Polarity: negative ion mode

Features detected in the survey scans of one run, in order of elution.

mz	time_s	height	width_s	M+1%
627.689	406	4.1e0	8	-
344.861	407	8.1e0	5	-
220.826	407	8.1e0	7	-
143.894	408	1.8e1	8	-
446.138	408	1.7e1	16	-
174.869	408	9.1e0	8	-
188.893	408	7.1e0	8	-
240.866	409	8.1e0	9	-
622.160	410	1.9e1	10	-
653.125	410	1.3e1	8	-
244.861	410	9.1e0	7	-
679.091	410	9.1e0	15	-
624.179	411	1.5e1	6	-
1047.462	411	1.3e1	9	-
724.077	411	1.3e1	17	-
582.173	411	1.0e1	9	-
246.852	411	9.1e0	10	-
214.827	411	5.0e0	9	-
625.163	412	2.0e1	7	-
648.125	412	2.0e1	6	-
681.093	412	1.3e1	10	-
486.082	412	1.0e1	5	-
176.850	413	2.1e1	7	-
148.898	413	1.2e1	16	-
305.783	413	1.1e1	9	-
187.890	413	6.1e0	5	-
178.844	414	1.4e1	14	-
526.258	414	1.1e1	6	-
145.902	414	1.0e1	12	-
306.077	414	6.1e0	6	-
477.065	414	4.1e0	9	-
397.051	415	4.1e0	5	-
184.889	416	8.1e0	7	-
218.828	417	1.0e1	8	-
143.897	418	1.2e1	12	-
496.246	418	9.8e0	4	-
308.779	418	6.5e0	8	-
307.790	419	1.3e1	13	-
200.891	419	1.1e1	13	-
112.983	419	6.1e0	9	-
330.783	419	2.5e0	6	-
137.003	420	9.1e0	8	-
583.160	420	7.1e0	6	-
101.972	420	6.1e0	11	-
115.922	421	1.9e1	26	-
140.902	421	1.6e1	26	-
322.762	421	5.1e0	7	-
401.811	421	4.1e0	7	-
825.551	422	1.4e1	13	-
145.897	423	1.2e1	17	-
259.832	423	4.1e0	9	-
200.894	424	1.0e1	10	-
190.886	426	1.0e1	13	-
188.889	426	8.1e0	12	-
134.900	426	8.0e0	10	-
245.812	426	6.1e0	5	-
305.790	427	9.1e0	18	-
304.788	429	1.0e1	6	-
240.860	429	8.1e0	10	-
593.171	429	5.6e0	5	-
148.901	430	1.3e1	7	-
473.096	430	6.1e0	8	-
178.846	431	1.6e1	5	-
176.847	431	1.2e1	11	-
102.935	431	6.6e0	29	-
238.880	431	6.1e0	10	-
250.945	432	1.3e1	8	-
306.789	432	1.3e1	8	-
270.867	432	1.2e1	9	-
481.104	432	1.0e1	13	-
472.096	432	6.1e0	6	-
117.929	434	1.2e1	6	-
102.954	434	1.1e1	13	-
394.114	434	9.1e0	4	-
395.098	435	1.9e1	11	-
137.008	435	1.1e1	13	-
242.869	436	1.3e1	6	-
256.829	436	4.1e0	8	-
146.937	437	9.9e0	14	-
479.094	438	2.1e1	5	-
246.943	438	1.0e1	10	-
504.059	438	6.6e0	10	-
245.816	438	4.2e0	7	-
242.176	439	1.4e1	6	-
176.850	439	1.3e1	9	-
246.857	440	1.0e1	7	-
496.733	441	7.1e0	10	-
824.534	442	2.0e1	12	50
190.883	442	1.3e1	13	-
522.265	442	1.0e1	15	-
260.819	442	7.1e0	13	-
192.893	442	5.1e0	11	-
363.713	442	3.0e0	8	-
145.896	443	1.2e1	7	-
187.886	443	9.5e0	8	-
579.028	443	8.1e0	9	-
103.922	443	5.1e0	9	-
242.171	444	1.5e1	4	-
200.894	444	1.3e1	9	-
291.189	445	1.3e1	5	-
342.848	445	4.7e0	8	-
524.286	445	4.1e0	6	-
248.943	446	1.5e1	10	-
102.935	446	9.2e0	7	-
593.163	446	9.1e0	10	-
314.787	446	3.0e0	8	-
140.901	447	1.8e1	18	-
539.271	447	1.4e1	7	-
639.161	447	8.1e0	10	-
112.987	447	6.1e0	13	-
248.940	449	1.4e1	11	-
148.902	449	1.2e1	12	-
169.876	450	8.1e0	10	-
250.945	451	1.4e1	9	-
301.790	451	8.1e0	10	-
218.826	451	6.1e0	6	-
260.827	451	4.1e0	11	-
320.746	452	6.7e0	8	-
103.919	452	5.1e0	23	-
188.883	453	1.1e1	8	-
177.862	453	3.0e0	8	-
264.823	454	6.1e0	10	-
148.905	455	1.2e1	16	-
202.895	455	8.3e0	8	-
143.899	456	1.8e1	23	-
824.549	456	1.8e1	16	-
200.891	456	1.3e1	19	-
218.826	457	6.1e0	12	-
308.788	458	8.5e0	11	-
494.271	460	1.6e1	5	-
220.827	460	8.1e0	9	-
825.552	461	1.2e1	16	-
147.895	462	4.1e0	9	-
457.795	464	4.1e0	8	-
143.902	465	1.5e1	29	-
148.900	465	1.4e1	15	-
190.886	465	9.1e0	6	-
146.940	465	9.1e0	5	-
609.143	465	6.1e0	14	-
250.949	466	1.4e1	8	-
824.551	467	1.7e1	8	-
171.141	467	9.4e0	8	-
340.857	467	3.0e0	9	-
144.894	468	1.6e1	10	-
260.820	468	1.2e1	9	-
177.863	469	6.1e0	8	-
117.931	470	7.1e0	28	-
587.080	470	6.1e0	7	-
142.896	471	1.6e1	14	-
171.137	471	1.2e1	7	-
294.810	471	3.0e0	13	-
302.785	472	8.1e0	4	-
541.091	473	3.0e0	10	-
521.101	475	7.3e0	17	-
190.927	475	4.1e0	9	-
137.007	477	1.1e1	9	-
507.284	480	2.0e1	10	-
146.934	480	9.8e0	7	-
305.786	480	9.2e0	9	-
187.889	480	8.5e0	22	-
100.935	481	1.3e1	27	-
174.864	481	1.2e1	14	-
407.125	481	1.0e1	13	-
102.940	482	1.9e1	7	-
216.835	482	6.1e0	7	-
184.892	483	7.1e0	11	-
565.266	484	7.1e0	12	-
214.826	484	3.0e0	6	-
532.741	485	4.1e0	7	-
134.894	486	7.7e0	10	-
407.116	486	6.1e0	10	-
250.942	488	1.4e1	9	-
246.942	488	9.1e0	6	-
304.786	491	1.3e1	9	-
145.902	491	1.1e1	12	-
117.928	491	1.0e1	6	-
112.986	491	8.1e0	24	-
190.889	492	8.1e0	7	-
146.939	493	1.1e1	7	-
188.881	493	6.9e0	6	-
101.971	493	6.1e0	10	-
143.898	494	1.6e1	26	-
218.833	494	6.1e0	8	-
114.933	494	5.3e0	8	-
202.889	496	7.1e0	8	-
246.941	497	1.0e1	11	-
118.929	497	8.1e0	10	-
299.792	497	6.1e0	10	-
103.924	498	8.1e0	11	-
174.864	499	1.1e1	5	-
270.864	500	1.1e1	16	-
483.148	500	6.1e0	10	-
824.569	500	4.1e0	8	-
144.898	502	1.9e1	10	-
140.899	502	1.4e1	11	-
100.930	502	8.3e0	7	-
129.938	502	7.1e0	9	-
307.791	502	6.1e0	8	-
114.937	504	6.1e0	26	-
145.898	505	1.0e1	5	-
